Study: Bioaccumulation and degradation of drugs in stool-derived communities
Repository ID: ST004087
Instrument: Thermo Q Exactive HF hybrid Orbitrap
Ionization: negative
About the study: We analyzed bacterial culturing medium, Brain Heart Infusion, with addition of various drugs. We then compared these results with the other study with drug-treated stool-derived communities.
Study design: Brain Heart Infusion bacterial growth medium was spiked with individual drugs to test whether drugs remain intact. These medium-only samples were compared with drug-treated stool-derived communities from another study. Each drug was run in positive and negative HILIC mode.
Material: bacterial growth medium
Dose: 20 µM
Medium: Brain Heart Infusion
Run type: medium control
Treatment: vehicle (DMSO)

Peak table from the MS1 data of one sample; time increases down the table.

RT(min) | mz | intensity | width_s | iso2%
2.38 | 406.105 | 4.5e5 | 2 | -
2.38 | 61.987 | 4.5e5 | 3 | -
2.38 | 348.160 | 4.4e5 | 4 | -
2.38 | 267.986 | 4.1e5 | 2 | -
2.38 | 480.257 | 4.0e5 | 3 | -
2.38 | 401.241 | 3.9e5 | 2 | -
2.38 | 334.177 | 3.7e5 | 2 | -
2.38 | 128.071 | 3.7e5 | 3 | -
2.38 | 537.305 | 3.6e5 | 2 | -
2.38 | 172.061 | 3.5e5 | 2 | -
2.38 | 284.071 | 3.5e5 | 2 | -
2.38 | 131.034 | 3.5e5 | 3 | -
2.38 | 448.230 | 3.5e5 | 3 | -
2.38 | 377.193 | 3.4e5 | 3 | -
2.38 | 275.089 | 3.2e5 | 3 | -
2.38 | 272.125 | 3.1e5 | 3 | -
2.38 | 491.194 | 3.1e5 | 2 | -
2.38 | 360.099 | 3.0e5 | 2 | -
2.38 | 180.899 | 3.0e5 | 2 | -
2.38 | 274.022 | 2.9e5 | 2 | -
2.38 | 194.012 | 2.5e5 | 2 | -
2.38 | 235.072 | 2.5e5 | 2 | -
2.38 | 242.052 | 2.4e5 | 2 | -
2.38 | 352.165 | 2.3e5 | 2 | -
2.38 | 356.138 | 2.1e5 | 2 | -
2.38 | 149.045 | 2.1e5 | 3 | -
2.38 | 226.065 | 2.0e5 | 3 | -
2.38 | 240.099 | 2.0e5 | 2 | -
2.38 | 218.103 | 1.9e5 | 2 | -
2.38 | 289.141 | 1.9e5 | 2 | -
2.38 | 231.992 | 1.9e5 | 2 | -
2.38 | 317.021 | 1.8e5 | 3 | -
2.38 | 385.246 | 1.8e5 | 2 | -
2.38 | 399.188 | 1.8e5 | 3 | -
2.38 | 136.909 | 1.7e5 | 2 | -
2.38 | 346.162 | 1.6e5 | 2 | -
2.38 | 415.256 | 1.5e5 | 3 | -
2.38 | 94.980 | 1.5e5 | 3 | -
2.38 | 424.122 | 1.5e5 | 2 | -
2.38 | 461.241 | 1.3e5 | 3 | -
2.39 | 68.995 | 8.9e5 | 10 | -
2.39 | 266.088 | 8.7e5 | 2 | -
2.39 | 545.283 | 7.9e5 | 3 | -
2.39 | 254.067 | 7.7e5 | 2 | -
2.39 | 256.059 | 7.2e5 | 2 | -
2.39 | 819.427 | 5.8e5 | 3 | -
2.39 | 189.040 | 5.6e5 | 2 | -
2.39 | 350.172 | 5.2e5 | 2 | -
2.39 | 366.046 | 4.8e5 | 2 | -
2.39 | 354.126 | 3.7e5 | 2 | -
2.39 | 501.305 | 3.6e5 | 2 | -
2.39 | 371.230 | 3.3e5 | 3 | -
2.39 | 220.082 | 3.1e5 | 3 | -
2.39 | 427.256 | 2.7e5 | 3 | -
2.39 | 243.146 | 2.3e5 | 1 | -
2.39 | 615.315 | 2.1e5 | 2 | -
2.39 | 94.994 | 2.0e5 | 5 | -
2.39 | 440.252 | 2.0e5 | 4 | -
2.39 | 174.077 | 1.8e5 | 3 | -
2.39 | 429.272 | 1.8e5 | 3 | -
2.39 | 286.141 | 1.6e5 | 3 | -
2.39 | 147.066 | 1.5e5 | 12 | -
2.39 | 257.114 | 1.5e5 | 3 | -
2.39 | 171.077 | 1.4e5 | 3 | -
2.39 | 413.241 | 1.3e5 | 7 | -
2.39 | 334.076 | 1.2e5 | 3 | -
2.39 | 427.176 | 1.5e6 | 2 | -
2.39 | 174.040 | 1.1e6 | 2 | -
2.39 | 551.284 | 8.7e5 | 3 | -
2.39 | 296.099 | 8.3e5 | 2 | -
2.39 | 279.135 | 8.1e5 | 3 | -
2.39 | 356.183 | 7.2e5 | 4 | -
2.39 | 241.094 | 5.5e5 | 4 | -
2.39 | 201.124 | 5.5e5 | 2 | -
2.39 | 364.128 | 4.6e5 | 4 | 42
2.39 | 399.164 | 4.5e5 | 1 | -
2.39 | 387.150 | 4.2e5 | 2 | -
2.39 | 324.193 | 3.6e5 | 2 | -
2.39 | 283.069 | 2.9e5 | 2 | -
2.39 | 453.235 | 2.9e5 | 2 | -
2.39 | 395.168 | 2.7e5 | 2 | -
2.39 | 211.072 | 2.0e5 | 3 | -
2.39 | 159.029 | 1.7e5 | 5 | -
2.39 | 277.071 | 1.7e5 | 2 | -
2.39 | 134.864 | 1.3e5 | 8 | -
2.40 | 188.056 | 7.9e5 | 6 | -
2.40 | 393.200 | 3.8e5 | 2 | -
2.40 | 313.114 | 3.0e5 | 5 | -
2.40 | 345.223 | 2.2e5 | 5 | -
2.40 | 525.304 | 1.6e5 | 3 | -
2.40 | 152.048 | 1.5e5 | 3 | -
2.40 | 246.088 | 1.3e5 | 2 | -
2.41 | 226.131 | 6.8e5 | 2 | -
2.41 | 534.297 | 4.9e5 | 2 | -
2.41 | 633.326 | 4.0e5 | 4 | -
2.41 | 298.177 | 2.4e5 | 4 | -
2.41 | 367.154 | 1.9e5 | 2 | -
2.41 | 514.325 | 1.9e5 | 3 | -
2.41 | 253.119 | 1.5e5 | 4 | -
2.41 | 420.235 | 1.5e5 | 2 | -
2.41 | 264.055 | 1.3e5 | 4 | -
2.41 | 272.137 | 1.2e5 | 3 | -
2.42 | 573.362 | 1.1e6 | 2 | -
2.42 | 146.938 | 4.2e5 | 10 | -
2.42 | 100.003 | 1.8e5 | 3 | -
2.42 | 71.545 | 1.2e5 | 2 | -
2.42 | 310.078 | 9.4e5 | 3 | -
2.42 | 502.325 | 8.4e5 | 2 | -
2.42 | 728.346 | 7.9e5 | 2 | 12
2.42 | 417.199 | 3.6e5 | 2 | -
2.42 | 335.182 | 3.6e5 | 2 | -
2.42 | 157.061 | 3.4e5 | 3 | -
2.42 | 431.288 | 3.0e5 | 2 | -
2.42 | 137.986 | 2.2e5 | 4 | -
2.42 | 329.133 | 1.6e5 | 2 | -
2.42 | 71.544 | 1.4e5 | 3 | -
2.42 | 374.087 | 1.3e5 | 3 | -
2.43 | 219.044 | 7.9e5 | 3 | -
2.43 | 202.072 | 7.6e5 | 3 | -
2.43 | 349.173 | 2.8e5 | 2 | -
2.43 | 368.120 | 2.4e5 | 3 | -
2.43 | 399.108 | 2.1e5 | 2 | -
2.43 | 251.117 | 2.0e5 | 2 | -
2.43 | 337.126 | 1.7e5 | 3 | -
2.43 | 369.214 | 1.7e5 | 3 | -
2.43 | 126.055 | 1.5e5 | 3 | -
2.43 | 202.996 | 1.4e5 | 4 | -
2.43 | 803.379 | 1.3e5 | 2 | -
2.44 | 387.225 | 8.5e5 | 2 | -
2.44 | 146.045 | 7.9e5 | 2 | -
2.44 | 61.987 | 6.5e5 | 2 | -
2.44 | 241.083 | 3.9e5 | 3 | -
2.44 | 343.199 | 3.5e5 | 4 | -
2.44 | 370.136 | 2.8e5 | 3 | -
2.44 | 513.304 | 2.5e5 | 2 | -
2.44 | 516.250 | 2.3e5 | 3 | -
2.44 | 326.109 | 1.7e5 | 2 | -
2.44 | 283.945 | 1.6e5 | 2 | -
2.44 | 315.120 | 1.3e5 | 4 | -
2.44 | 373.173 | 1.2e5 | 3 | -
2.45 | 328.107 | 1.5e6 | 2 | -
2.45 | 277.119 | 8.3e5 | 3 | -
2.45 | 293.974 | 8.2e5 | 3 | -
2.45 | 355.162 | 7.7e5 | 2 | -
2.45 | 301.141 | 7.4e5 | 2 | 12
2.45 | 448.231 | 7.3e5 | 2 | -
2.45 | 302.136 | 6.3e5 | 3 | 62
2.45 | 351.060 | 4.4e5 | 2 | -
2.45 | 176.002 | 3.8e5 | 4 | -
2.45 | 397.020 | 3.7e5 | 2 | -
2.45 | 201.051 | 3.7e5 | 5 | -
2.45 | 369.178 | 3.4e5 | 5 | -
2.45 | 274.120 | 3.4e5 | 2 | -
2.45 | 98.024 | 3.3e5 | 3 | -
2.45 | 335.073 | 3.1e5 | 2 | -
2.45 | 237.099 | 2.9e5 | 2 | -
2.45 | 274.093 | 2.7e5 | 3 | -
2.45 | 471.282 | 2.7e5 | 2 | -
2.45 | 371.230 | 2.6e5 | 4 | -
2.45 | 429.199 | 2.5e5 | 3 | -
2.45 | 273.109 | 2.5e5 | 2 | -
2.45 | 391.139 | 2.4e5 | 2 | -
2.45 | 334.977 | 1.9e5 | 2 | -
2.45 | 74.024 | 1.9e5 | 3 | -
2.45 | 185.093 | 1.8e5 | 3 | -
2.45 | 272.125 | 1.8e5 | 2 | -
2.45 | 469.230 | 1.8e5 | 3 | -
2.45 | 419.207 | 1.7e5 | 2 | -
2.45 | 836.433 | 1.7e5 | 2 | -
2.45 | 243.099 | 1.7e5 | 3 | -
2.45 | 387.061 | 1.6e5 | 3 | -
2.45 | 492.257 | 1.6e5 | 3 | -
2.45 | 356.066 | 1.5e5 | 4 | -
2.45 | 405.155 | 1.5e5 | 2 | -
2.45 | 240.099 | 1.5e5 | 2 | -
2.45 | 484.278 | 1.5e5 | 3 | -
2.45 | 96.969 | 1.5e5 | 8 | -
2.45 | 206.057 | 1.5e5 | 4 | -
2.45 | 414.236 | 1.4e5 | 4 | -
2.45 | 338.111 | 1.2e5 | 2 | -
2.45 | 357.178 | 1.2e5 | 2 | -
2.45 | 242.052 | 8.3e5 | 4 | -
2.45 | 287.125 | 8.0e5 | 3 | -
2.45 | 191.019 | 5.6e5 | 3 | -
2.45 | 259.049 | 4.3e5 | 2 | -
2.45 | 219.077 | 3.3e5 | 2 | -
2.45 | 257.114 | 3.0e5 | 4 | -
2.45 | 367.105 | 2.6e5 | 3 | -
2.45 | 147.029 | 2.6e5 | 5 | -
2.45 | 294.083 | 2.6e5 | 2 | -
2.45 | 156.093 | 2.5e5 | 3 | -
2.45 | 158.045 | 2.3e5 | 3 | -
2.45 | 218.067 | 2.2e5 | 3 | -
2.45 | 78.985 | 2.2e5 | 2 | -
2.45 | 287.968 | 2.1e5 | 2 | -
2.45 | 617.276 | 2.0e5 | 3 | -
2.45 | 442.267 | 1.7e5 | 2 | -
2.45 | 157.025 | 1.7e5 | 2 | -
2.45 | 345.130 | 1.5e5 | 3 | -
2.46 | 231.098 | 8.7e5 | 3 | -
2.46 | 187.072 | 8.3e5 | 2 | -
2.46 | 445.183 | 7.4e5 | 3 | -
2.46 | 187.941 | 7.2e5 | 3 | -
2.46 | 243.062 | 2.2e5 | 3 | -
2.46 | 229.937 | 2.1e5 | 3 | -
2.46 | 267.010 | 1.6e5 | 4 | -
2.46 | 332.998 | 1.2e5 | 2 | -
2.47 | 756.395 | 6.8e5 | 3 | -
2.47 | 366.180 | 6.3e5 | 3 | -
2.47 | 510.267 | 4.8e5 | 3 | -
2.47 | 272.162 | 4.1e5 | 3 | -
2.47 | 459.199 | 2.4e5 | 2 | -
2.47 | 368.177 | 1.9e5 | 3 | -
2.47 | 392.183 | 1.7e5 | 3 | -
2.47 | 272.024 | 1.6e5 | 2 | -
2.47 | 175.024 | 1.5e5 | 2 | -
2.47 | 142.050 | 1.1e6 | 3 | -
2.47 | 279.135 | 7.5e5 | 3 | -
2.47 | 322.114 | 6.3e5 | 2 | -
2.47 | 232.931 | 3.9e5 | 3 | -
2.47 | 376.188 | 3.7e5 | 4 | -
2.47 | 501.200 | 2.2e5 | 2 | -
2.47 | 217.036 | 2.1e5 | 3 | -
2.47 | 316.115 | 1.9e5 | 3 | -
2.47 | 323.102 | 1.9e5 | 2 | -
2.47 | 470.262 | 1.9e5 | 3 | -
2.47 | 425.160 | 1.7e5 | 3 | -
2.47 | 246.062 | 1.6e5 | 2 | -
2.47 | 217.083 | 1.5e5 | 2 | -
2.47 | 249.019 | 1.4e5 | 3 | -
2.47 | 244.083 | 1.3e5 | 2 | -
2.47 | 258.110 | 1.3e5 | 2 | -
2.48 | 365.120 | 9.2e5 | 2 | -
2.48 | 305.081 | 7.2e5 | 2 | -
2.48 | 508.109 | 7.0e5 | 2 | -
2.48 | 409.147 | 6.9e5 | 2 | -
2.48 | 177.040 | 4.8e5 | 2 | -
2.48 | 117.928 | 4.7e5 | 3 | -
2.48 | 245.096 | 4.2e5 | 2 | -
2.48 | 284.162 | 3.2e5 | 2 | -
2.48 | 144.077 | 3.1e5 | 2 | -
2.48 | 363.178 | 3.1e5 | 3 | -
2.48 | 174.077 | 2.9e5 | 2 | -
2.48 | 236.093 | 2.8e5 | 3 | -
2.48 | 333.131 | 2.1e5 | 3 | -
2.48 | 409.246 | 2.0e5 | 4 | -
2.48 | 314.136 | 1.9e5 | 5 | -
2.48 | 114.933 | 1.8e5 | 3 | -
2.48 | 134.894 | 1.8e5 | 2 | -
2.48 | 170.045 | 1.8e5 | 5 | -
2.48 | 105.018 | 1.6e5 | 2 | -
2.48 | 118.926 | 1.5e5 | 2 | -
2.48 | 358.199 | 1.2e5 | 2 | -
2.49 | 393.188 | 1.3e6 | 4 | -
2.49 | 201.957 | 6.8e5 | 3 | -
2.49 | 297.070 | 5.9e5 | 2 | -
2.49 | 401.157 | 5.4e5 | 2 | -
2.49 | 119.010 | 5.1e5 | 2 | -
2.49 | 396.033 | 4.2e5 | 1 | -
2.49 | 134.046 | 3.9e5 | 3 | -
2.49 | 88.039 | 3.1e5 | 2 | -
2.49 | 224.067 | 2.5e5 | 2 | -
2.49 | 444.246 | 2.5e5 | 2 | -
2.49 | 118.923 | 2.2e5 | 2 | -
2.49 | 260.104 | 2.2e5 | 2 | -
2.49 | 657.326 | 2.2e5 | 3 | -
2.49 | 488.273 | 2.1e5 | 1 | -
2.49 | 131.045 | 1.7e5 | 2 | -
2.49 | 301.050 | 1.3e5 | 1 | -
2.49 | 71.013 | 1.2e6 | 5 | -
2.49 | 129.936 | 6.4e5 | 2 | -
2.49 | 99.925 | 5.5e5 | 3 | -
2.49 | 187.022 | 4.8e5 | 5 | -
2.49 | 179.011 | 2.8e5 | 2 | -
2.49 | 252.099 | 2.7e5 | 2 | -
2.49 | 266.088 | 2.7e5 | 2 | -
2.49 | 174.926 | 2.6e5 | 2 | -
2.50 | 261.979 | 2.2e5 | 3 | -
2.51 | 792.861 | 7.9e5 | 3 | -
2.51 | 269.112 | 6.9e5 | 5 | -
2.51 | 826.855 | 3.3e5 | 3 | -
2.51 | 326.125 | 2.3e5 | 4 | -
2.51 | 622.892 | 2.0e5 | 4 | -
2.51 | 281.112 | 1.7e5 | 3 | -
2.51 | 725.375 | 1.6e5 | 3 | -
2.51 | 172.007 | 1.4e5 | 3 | -
2.52 | 724.874 | 1.3e6 | 3 | -
2.52 | 316.041 | 9.9e5 | 2 | -
2.52 | 267.060 | 8.5e5 | 2 | -
2.52 | 758.868 | 5.2e5 | 3 | -
2.52 | 384.029 | 4.4e5 | 2 | -
2.52 | 335.047 | 4.3e5 | 2 | -
2.52 | 523.252 | 3.6e5 | 3 | -
2.52 | 289.081 | 2.9e5 | 3 | -
2.52 | 337.099 | 2.7e5 | 3 | -
2.52 | 452.017 | 2.6e5 | 2 | -
2.52 | 403.035 | 2.4e5 | 2 | -
2.52 | 102.956 | 2.3e5 | 4 | -
2.52 | 146.082 | 1.8e5 | 10 | -
2.52 | 212.115 | 1.5e5 | 2 | -
2.52 | 520.004 | 1.5e5 | 2 | -
2.52 | 112.648 | 1.5e5 | 4 | -
2.52 | 759.369 | 1.3e5 | 2 | -
2.52 | 248.054 | 1.3e6 | 2 | -
2.52 | 184.059 | 4.5e5 | 3 | -
2.52 | 690.880 | 4.1e5 | 3 | -
2.52 | 860.849 | 4.0e5 | 3 | -
2.52 | 84.990 | 1.9e5 | 4 | -
2.52 | 894.842 | 1.3e5 | 3 | -
2.52 | 62.241 | 1.3e5 | 3 | -
2.53 | 691.381 | 1.4e5 | 2 | -
2.54 | 391.072 | 2.6e5 | 2 | -
2.54 | 725.877 | 1.6e5 | 3 | -
2.54 | 353.094 | 1.5e5 | 2 | -
2.54 | 323.084 | 6.5e5 | 2 | -
2.54 | 299.123 | 5.0e5 | 4 | -
2.54 | 215.997 | 2.5e5 | 4 | -
2.54 | 228.049 | 2.3e5 | 2 | -
2.54 | 495.190 | 2.1e5 | 3 | -
2.54 | 543.169 | 2.0e5 | 2 | -
2.54 | 156.077 | 1.9e5 | 2 | -
2.54 | 367.110 | 1.8e5 | 3 | -
2.54 | 553.231 | 1.5e5 | 7 | -
2.55 | 116.920 | 1.1e6 | 7 | -
2.55 | 112.964 | 1.1e6 | 4 | -
2.55 | 101.933 | 9.2e5 | 8 | -
2.55 | 173.926 | 6.9e5 | 4 | -
2.55 | 145.923 | 5.9e5 | 4 | -
2.55 | 98.938 | 5.6e5 | 2 | -
2.55 | 113.925 | 4.4e5 | 6 | -
2.55 | 603.948 | 3.7e5 | 2 | -
2.55 | 142.928 | 2.7e5 | 3 | -
2.55 | 739.924 | 2.7e5 | 2 | -
2.55 | 129.936 | 2.6e5 | 5 | -
2.55 | 102.931 | 2.3e5 | 4 | -
2.55 | 117.918 | 2.2e5 | 7 | -
2.55 | 133.923 | 2.1e5 | 5 | -
2.55 | 807.911 | 1.9e5 | 2 | -
2.55 | 146.921 | 1.7e5 | 2 | -
2.55 | 128.928 | 1.7e5 | 2 | -
2.55 | 360.128 | 1.6e5 | 2 | -
2.55 | 287.068 | 1.3e5 | 2 | -
2.56 | 331.998 | 1.5e6 | 3 | -
2.56 | 399.985 | 1.1e6 | 3 | -
2.56 | 467.972 | 7.0e5 | 2 | -
2.56 | 535.960 | 5.1e5 | 2 | -
2.56 | 475.182 | 4.4e5 | 3 | -
2.56 | 671.936 | 3.1e5 | 2 | -
2.56 | 227.077 | 1.2e6 | 2 | -
2.56 | 201.981 | 4.1e5 | 2 | -
2.56 | 223.083 | 3.6e5 | 5 | -
2.56 | 512.273 | 2.9e5 | 2 | -
2.56 | 551.010 | 2.9e5 | 2 | -
2.56 | 314.172 | 1.9e5 | 2 | -
2.56 | 624.266 | 1.5e5 | 2 | -
2.56 | 400.220 | 1.5e5 | 2 | -
2.56 | 574.225 | 1.4e5 | 2 | -
2.57 | 506.237 | 1.5e6 | 2 | -
2.57 | 219.081 | 1.3e6 | 3 | -
2.57 | 160.061 | 1.3e6 | 4 | -
2.57 | 131.034 | 9.8e5 | 3 | -
2.57 | 602.284 | 7.8e5 | 3 | -
2.57 | 473.208 | 7.4e5 | 3 | -
2.57 | 356.146 | 7.3e5 | 3 | -
2.57 | 499.205 | 6.6e5 | 2 | -
2.57 | 415.035 | 5.0e5 | 2 | -
2.57 | 358.199 | 4.9e5 | 2 | -
2.57 | 370.162 | 4.8e5 | 3 | -
2.57 | 316.188 | 4.3e5 | 2 | -
2.57 | 285.107 | 4.0e5 | 4 | -
2.57 | 483.022 | 4.0e5 | 2 | -
2.57 | 569.258 | 3.4e5 | 2 | -
2.57 | 305.018 | 3.4e5 | 2 | -
2.57 | 272.162 | 3.4e5 | 4 | -
2.57 | 341.183 | 3.1e5 | 5 | -
2.57 | 125.024 | 2.4e5 | 4 | -
2.57 | 443.179 | 2.4e5 | 4 | -
2.57 | 209.066 | 2.3e5 | 2 | -
2.57 | 270.146 | 2.3e5 | 2 | -
2.57 | 372.214 | 1.9e5 | 3 | -
2.58 | 381.188 | 1.2e6 | 2 | -
2.58 | 124.006 | 1.1e6 | 2 | -
2.58 | 338.109 | 1.0e6 | 2 | -
2.58 | 411.199 | 1.0e6 | 2 | -
2.58 | 77.024 | 9.7e5 | 2 | -
2.58 | 77.026 | 9.5e5 | 2 | -
2.58 | 284.162 | 8.5e5 | 2 | -
2.58 | 129.032 | 8.2e5 | 2 | -
2.58 | 347.047 | 7.8e5 | 2 | -
2.58 | 185.056 | 7.7e5 | 2 | -
2.58 | 170.045 | 7.7e5 | 2 | -
2.58 | 173.056 | 6.4e5 | 2 | -
2.58 | 201.051 | 5.1e5 | 2 | -
2.58 | 326.109 | 4.3e5 | 1 | -
2.58 | 202.108 | 3.8e5 | 3 | -
2.58 | 399.144 | 3.8e5 | 2 | -
2.58 | 171.040 | 3.6e5 | 2 | -
2.58 | 262.093 | 3.1e5 | 2 | -
2.58 | 416.131 | 3.0e5 | 2 | -
2.58 | 393.188 | 2.9e5 | 4 | -
